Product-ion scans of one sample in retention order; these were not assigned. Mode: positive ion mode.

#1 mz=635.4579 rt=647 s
over 50%	355.215 373.224 337.209 327.231
20 to 50%	321.237 339.198 333.251 338.199 356.214 335.136
5 to 20%	204.175 328.233 308.174 335.225 472.719 330.268 196.024 374.312 339.143 336.220 374.233 165.087

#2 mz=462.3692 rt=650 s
over 50%	165.091
5 to 20%	166.094 137.095 164.085 179.102 205.120 426.348 123.121 177.088 444.362
up to 5%	149.096 109.101 191.106 445.366 133.100 151.080 136.087 321.231 175.107 231.135 427.338 428.349

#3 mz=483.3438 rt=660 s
over 50%	483.346
20 to 50%	319.260
5 to 20%	321.270 255.168 172.076 165.090 192.050 333.292 151.083 428.144 175.109 299.102 323.257 125.100 173.097 282.150 91.068 159.070 213.150 205.159 207.174 259.848

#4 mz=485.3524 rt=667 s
over 50%	427.277 483.346 365.145 482.356 311.182 253.162 449.266 397.415
20 to 50%	318.035 281.122 197.124 178.083 325.150 107.084 173.170 254.058 409.251 159.113 270.075 350.311 109.097 415.986

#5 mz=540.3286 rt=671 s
over 50%	151.073
20 to 50%	390.263
5 to 20%	175.110 203.186 250.110 218.073 237.217 129.084 136.037 369.278 320.182 366.266 387.288 523.186 402.259 370.019 484.059 121.099 439.328 204.996 350.142 479.926

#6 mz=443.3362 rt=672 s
over 50%	443.332
20 to 50%	165.090 149.091 441.372 205.118 133.104
5 to 20%	162.852 151.067 95.085 121.106 166.023 237.175 198.099 284.870 107.090 125.093 146.098 203.101 238.224 288.215 166.085 299.232

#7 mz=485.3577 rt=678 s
over 50%	485.360
5 to 20%	483.348 321.269 335.182
up to 5%	450.096 452.474 169.100 217.041 339.234 345.158 205.061 370.191 273.084 295.283 351.200 191.059 378.219 115.018 156.978 167.090 303.050 194.163

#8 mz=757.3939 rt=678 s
over 50%	757.389
20 to 50%	339.139
5 to 20%	357.153 167.029 340.146 485.360 441.244 371.158
up to 5%	358.158 738.467 267.112 272.087 480.074 442.237 437.268 277.209 121.101 295.205 544.203 477.113 171.146 394.231

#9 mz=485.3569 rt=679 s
over 50%	485.354
5 to 20%	468.300 322.282 190.110 227.795 368.254 223.139 483.351 321.267
up to 5%	271.844 299.148 318.193 333.289 189.860 148.034 364.677 223.005 337.296 58.966 316.971 307.244 125.133

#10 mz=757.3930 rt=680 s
over 50%	757.391
20 to 50%	339.137
5 to 20%	357.147 441.240 371.157 340.143 442.234 167.031 427.219 301.210 485.355
up to 5%	353.151 585.247 755.429 231.035 166.043 156.136 248.101 585.297 639.168 177.047 414.122

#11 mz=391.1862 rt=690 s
over 50%	391.188 136.037
20 to 50%	320.164 232.093
5 to 20%	150.975 247.056 135.043 306.178 124.034 260.215 191.103 275.062 213.160 157.100 312.134 148.072 369.135 159.032 354.256 163.149 307.331 109.061

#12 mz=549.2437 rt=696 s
over 50%	510.090 522.261 529.115 491.259 434.193 521.246 523.272 528.101 139.122 478.235
20 to 50%	277.228 470.392 279.242 463.206 505.252 162.918 213.152 222.110 433.244 491.653 501.090 147.116

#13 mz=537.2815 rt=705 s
over 50%	537.283
20 to 50%	509.284
5 to 20%	510.286 437.270 522.266 436.260 508.250 511.315
up to 5%	523.264 435.251 511.274 439.271 407.212 494.247 448.217 438.269 509.353 493.224 521.240 421.249 326.968 463.235

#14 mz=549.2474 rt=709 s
over 50%	549.246
5 to 20%	521.255 546.120 490.225 510.100 511.106 528.098
up to 5%	492.068 524.271 247.156 282.182 530.329 229.159 308.220 523.346 421.047 529.097 205.132 329.738 512.141 483.258 547.196

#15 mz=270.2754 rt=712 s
over 50%	270.276
5 to 20%	189.124 102.088 105.074 203.115 109.103 132.088 165.018 230.081 114.153 228.015 145.100 186.952 104.945 121.059 149.134 266.064 97.060 111.118 171.117 264.998 168.096

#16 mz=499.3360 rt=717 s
over 50%	499.338
5 to 20%	338.074 257.095 97.062 416.265 203.181 319.188 125.046 299.203 132.013 221.150 287.038 345.065 147.114 221.243 337.206 178.946 313.175 394.057 182.145 206.004 430.873

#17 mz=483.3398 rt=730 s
over 50%	483.339
20 to 50%	465.324 466.907 405.082 203.028 314.036 149.097 450.310 317.257 133.102 245.123 260.128 365.048 465.405 145.024 276.114 124.121 268.169 150.094 181.079 480.438 219.183

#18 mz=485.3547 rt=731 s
over 50%	485.355
5 to 20%	483.335 465.318 245.048
up to 5%	172.080 205.013 335.232 460.533 441.073 265.020 375.105 156.965 234.875 282.128 303.242 405.106 467.331 205.037 303.187 346.028 207.169 278.092

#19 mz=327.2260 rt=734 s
over 50%	327.224
5 to 20%	240.884 188.949 291.202 95.089 255.199 281.194 107.085 150.128 135.112 140.990 144.085 253.895 254.142 107.846 161.091 163.141 192.880 213.166 131.088 325.194 139.986

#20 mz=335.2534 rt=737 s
over 50%	335.250
5 to 20%	149.015 212.102 125.099 196.956 117.971 171.976 207.026 109.101 298.114 121.107 332.748 181.052 236.120 107.090 166.120 170.894 136.040 169.059 276.101 186.867 202.878

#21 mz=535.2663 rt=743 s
over 50%	535.267
5 to 20%	507.272
up to 5%	477.270 463.274 476.252 520.258 468.207 468.191 435.216 448.264 492.257 311.218 521.223 531.383 462.241 395.210 464.283 123.113 280.006 506.220 98.935 425.772

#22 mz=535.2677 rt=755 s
over 50%	535.268
5 to 20%	507.274 509.286 449.233 437.270 506.234 520.245 508.278
up to 5%	434.247 462.230 519.245 435.245 510.291 461.241 533.267 438.277 450.230 477.231 419.195 447.215 389.168 463.280

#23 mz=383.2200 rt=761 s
over 50%	383.221
5 to 20%	139.114 111.078 176.999 150.136 109.096 322.316 381.296 295.201 123.111 133.002 100.079 187.002 190.996 176.975 206.192 125.093 238.091 144.997 202.026 98.973 146.026

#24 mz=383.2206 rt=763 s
over 50%	383.222
5 to 20%	215.028 184.036 183.010 196.062 189.995 186.135 118.069 136.077 162.865 186.014 149.027 114.096 130.992 207.010 296.298 121.104 162.052 294.317 129.995 171.990 334.066

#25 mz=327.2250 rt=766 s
over 50%	327.228
20 to 50%	284.282 254.019 228.894
5 to 20%	230.860 325.204 196.855 174.861 195.019 261.901 232.891 117.872 220.867 238.881 266.005 231.119 164.967 234.884 245.026 118.964 165.106 177.163

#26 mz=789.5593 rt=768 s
over 50%	787.541 789.561
5 to 20%	397.265 415.278 184.073 278.232 301.210 185.079 542.043 216.073 396.250 191.989 646.346 335.076 357.256 644.952 185.046 522.331 773.378 111.076 228.050 725.275

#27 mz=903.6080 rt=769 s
over 50%	492.309
20 to 50%	493.314 339.268
5 to 20%	357.275 508.309 355.260 494.320 201.162 510.299 490.292 236.089 510.331 215.174 231.173 865.587 135.113 358.280 309.256 693.533 163.146 321.257 509.306

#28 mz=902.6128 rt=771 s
over 50%	492.307
20 to 50%	493.311 357.280
5 to 20%	355.262 339.267 848.587 508.301 494.312 884.595 136.039 201.162 236.088 215.184 356.273 865.581 321.254 340.269 358.275 882.592 135.112
up to 5%	850.592 509.300

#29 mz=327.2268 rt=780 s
over 50%	327.226
5 to 20%	228.894 117.956 325.218 243.880 325.259 215.884 115.964 119.957 232.871 225.855 238.880 162.882 235.900 249.100 186.210 148.084 156.968 220.114 284.299 133.095 133.975

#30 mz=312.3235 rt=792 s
over 50%	312.323
5 to 20%	116.106 184.889 256.261 310.301 135.114 201.160 295.187 221.160 245.014 298.049 310.356 110.104 142.118 188.892 294.187 224.039 93.960 199.028 130.119 172.089 270.286

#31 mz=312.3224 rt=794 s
over 50%	312.323
20 to 50%	310.312
5 to 20%	240.033 148.082 130.996 162.100 144.137 100.111 184.878 215.173 230.141 179.017 310.381 275.151 143.089 274.083 255.064 115.962 136.960 310.171 158.138 269.059

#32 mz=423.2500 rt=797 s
over 50%	158.993 174.988 173.011 170.995 184.985 189.004 181.047
20 to 50%	187.027 156.980 185.010 200.994 199.004 341.195 359.209 187.001 237.113 160.987 285.126 421.228 167.034 176.983 179.002

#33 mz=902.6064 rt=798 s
over 50%	492.308
20 to 50%	493.312
5 to 20%	339.262 510.317 357.273 884.613 410.231
up to 5%	848.584 330.167 358.281 849.582 494.309 340.269 321.254 342.171 867.578 902.614 866.591 885.611 382.199 492.424 229.192

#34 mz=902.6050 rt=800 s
over 50%	492.306
20 to 50%	493.307
5 to 20%	339.264 357.275 494.319 510.315 848.564 866.569 340.265 236.089 511.300 886.613 884.598
up to 5%	149.132 330.162 147.111 321.255 885.607 189.128 201.159 215.180 295.231

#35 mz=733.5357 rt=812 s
over 50%	733.535
5 to 20%	731.469 577.369 542.320 715.462 547.745 117.105 197.053 339.258 714.466 233.169 240.008 554.380 715.686 425.262 446.202 269.224 499.929 713.470 295.087 325.148 454.275

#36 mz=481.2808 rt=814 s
over 50%	481.280
5 to 20%	461.433 154.046 315.204 261.069 181.047 241.181 245.145 268.942 422.352 426.347 180.986 479.423 321.323 145.029 327.094 262.040 365.327 387.276 448.276 302.075 419.235

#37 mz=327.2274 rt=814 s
over 50%	327.228
20 to 50%	233.898 325.218
5 to 20%	243.889 325.325 165.115 261.885 204.848 208.078 246.885 184.892 158.967 222.871 152.135 304.094 166.046 266.120 182.121 298.149 133.966 135.119 140.839

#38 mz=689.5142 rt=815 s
over 50%	689.510
5 to 20%	373.222 687.600 344.726 407.909 642.063 284.816 343.227 240.151 275.303 124.074 323.238 298.122 351.252 420.979 523.368 161.064 177.113 325.192 173.126 290.168 643.156

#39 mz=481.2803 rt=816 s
over 50%	481.281
5 to 20%	462.431 343.212 436.262 466.341 184.893 236.062 221.118 479.451 107.084 202.137 255.180 212.902 215.034 158.994 390.317 201.016 99.048 237.108 422.349 353.187 141.044

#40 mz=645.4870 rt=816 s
over 50%	645.489
5 to 20%	327.216 164.097 643.427 216.110 500.957 201.118 163.002 173.060
up to 5%	158.967 375.229 133.079 107.965 303.122 98.987 339.083 549.329 117.088 534.333 124.085 193.076 392.197

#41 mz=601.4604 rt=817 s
over 50%	601.463
up to 5%	225.064 180.938 98.959 177.105 170.902 293.210 175.098 321.189 431.682 302.054 381.349 448.074 480.300 331.100 579.316 141.867 317.208 561.716 184.889 284.806 562.499

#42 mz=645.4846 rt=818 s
over 50%	645.483
5 to 20%	396.741 174.073 209.149 191.915 209.088 243.930 359.073 643.442 186.118 220.997 253.139 421.215 243.846 504.684 148.123 355.230 142.984 200.853 313.273 133.073 606.256

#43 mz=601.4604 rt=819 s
over 50%	601.459
5 to 20%	599.455 506.784 195.019 302.866 387.241 438.294 585.422 101.068 221.136 277.219 193.114 431.393 158.967 254.054 317.017 430.304 226.938 304.831 318.186 433.170 466.105

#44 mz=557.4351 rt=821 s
over 50%	557.434
up to 5%	343.228 235.201 512.318 190.049 243.141 226.940 308.048 315.189 101.060 333.121 541.410 344.787 252.889 202.054 254.820 284.801 541.468 247.112 107.968 210.129 264.975

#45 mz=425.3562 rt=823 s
over 50%	425.355
5 to 20%	160.984 174.986 189.000 167.036 282.202 188.002 185.011 360.211 147.009 377.212 275.177 377.847
up to 5%	359.203 169.027 171.125 191.032 338.216 157.980 217.855 158.993 167.054

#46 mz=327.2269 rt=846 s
over 50%	327.226
20 to 50%	251.901
5 to 20%	243.892 289.147 165.105 260.087 98.964 325.206 233.904 281.128 203.887 215.886 232.866 236.903 139.982 210.884 240.873 203.864 110.081 124.028 287.142 245.883

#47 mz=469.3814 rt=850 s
over 50%	469.378
5 to 20%	168.039 241.069 375.119 358.267 104.013 378.207 163.070 217.031 318.973 107.968 205.004 207.155 311.169 355.267 154.021 341.198 437.071 153.018 207.107 184.144 294.102

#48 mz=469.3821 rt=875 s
over 50%	469.378
5 to 20%	466.549 467.462 467.385 230.980 343.220 333.136 233.136 286.166 101.072 196.056 423.231 132.986 299.114 171.000 307.265 467.127 298.977 409.078 299.161 225.046 227.049

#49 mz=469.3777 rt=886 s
over 50%	469.379
5 to 20%	434.274 199.073 229.068 223.138 298.292 174.099 317.164 135.072 161.020 343.214 467.395 221.985 287.166 354.248 355.261 240.967 177.043 182.096 379.304 401.198 467.538

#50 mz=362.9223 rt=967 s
over 50%	158.962
20 to 50%	226.948
5 to 20%	90.973 317.282 305.146 196.108 145.107 56.054 154.962 221.121 162.010 245.098 259.199 275.124 325.223 289.115 361.147 284.054 182.891 307.093 320.224 226.761

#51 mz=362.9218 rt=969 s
over 50%	158.961
20 to 50%	226.948
5 to 20%	159.967 90.974 167.988 227.955 162.013 228.945 216.130 158.995 361.146 256.276 137.090 184.879 269.319 293.144 264.878 289.247 361.335 180.064 295.921 360.354

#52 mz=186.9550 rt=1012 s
over 50%	100.932
20 to 50%	126.967 97.969 118.943 116.972 98.964 102.952 113.962 118.965 135.944
5 to 20%	131.970 145.926 162.050 163.941 103.955 128.961 141.965 114.977 143.078 99.962 130.995 116.926

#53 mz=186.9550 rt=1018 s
over 50%	97.968 116.975
20 to 50%	126.967 118.943 118.966 141.956 100.961
5 to 20%	128.960 100.934 145.927 163.030 128.937 113.963 132.982 145.942 136.953 144.919 119.971 117.942 124.075 149.873 50.069

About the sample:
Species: Homo sapiens
MS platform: maXis
Study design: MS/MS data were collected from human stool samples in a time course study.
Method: maXis instrument, MS/MS
Material: stool
Project: Human Stool Study from Human Stool
Tags: Human, Time Course, Stool
Accession: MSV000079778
